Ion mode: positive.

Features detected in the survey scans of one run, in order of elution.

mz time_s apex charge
219.896 656 6.3e3 -
334.871 657 6.5e3 -
261.898 657 5.3e3 -
111.970 657 1.2e4 -
277.870 657 4.6e3 -
246.861 657 3.4e3 -
202.997 657 3.2e3 -
145.956 658 4.9e3 -
166.469 658 4.2e3 -
155.990 658 4.5e3 -
336.909 658 4.0e3 -
152.996 659 3.3e3 -
111.969 659 1.0e4 -
219.896 659 5.4e3 -
193.928 660 3.3e3 -
88.953 660 2.2e4 -
198.940 660 1.5e4 -
194.155 660 1.1e4 -
77.039 660 1.1e4 -
88.021 660 8.1e3 -
220.870 660 5.9e3 -
287.888 660 2.0e4 -
200.995 660 1.1e4 -
323.877 660 5.2e3 -
186.957 660 4.1e3 -
246.864 660 3.2e3 -
336.909 661 3.7e3 -
219.899 661 5.4e3 -
305.900 662 4.7e3 -
72.937 662 3.4e3 -
255.938 663 8.9e3 -
236.939 663 8.1e3 -
277.870 663 3.6e3 -
142.967 664 1.1e4 -
155.977 665 4.3e3 -
219.896 666 5.0e3 -
261.898 667 4.9e3 -
115.978 667 4.2e3 -
272.929 667 3.1e3 -
260.925 668 4.8e3 -
279.907 668 3.6e3 -
277.867 669 3.2e3 -
276.899 670 5.6e3 -
355.038 672 4.0e3 -
219.896 673 4.8e3 -
259.895 674 4.8e3 -
355.041 674 4.1e3 -
260.922 674 3.9e3 -
237.077 675 3.1e3 -
279.907 676 3.6e3 -
231.904 676 3.4e3 -
259.892 677 3.6e3 -
298.044 679 6.2e3 -
260.922 680 3.5e3 -
273.951 681 1.1e4 -
279.092 681 4.9e3 -
115.979 681 3.6e3 -
219.896 682 4.2e3 -
260.925 682 3.7e3 -
236.939 682 6.5e3 -
261.898 682 3.8e3 -
165.046 683 4.8e3 -
231.907 683 3.4e3 -
160.985 683 8.9e3 -
272.933 683 3.1e3 -
220.023 684 3.9e3 -
257.979 684 3.8e3 -
325.915 684 3.2e3 -
298.044 684 6.3e3 -
219.899 685 3.7e3 -
272.936 686 3.5e3 -
231.904 686 3.7e3 -
220.026 687 3.7e3 -
279.910 688 3.7e3 -
165.047 689 4.9e3 -
77.038 690 1.6e4 -
198.941 690 1.6e4 -
273.955 690 1.2e4 -
88.022 690 1.2e4 -
188.918 690 1.1e4 -
100.111 690 9.8e3 -
280.098 690 8.8e3 -
350.832 690 6.0e3 -
368.846 690 5.7e3 -
216.086 690 3.4e3 -
237.074 691 4.1e3 -
218.974 692 4.3e3 -
272.936 692 3.4e3 -
279.092 693 5.4e3 -
219.899 693 3.9e3 -
273.951 694 1.1e4 -
218.977 694 4.4e3 -
257.979 695 4.5e3 -
261.898 695 3.5e3 -
126.990 695 3.4e3 -
219.896 695 3.6e3 -
98.960 696 3.3e3 -
231.904 697 3.7e3 -
218.974 698 4.2e3 -
279.907 699 3.6e3 -
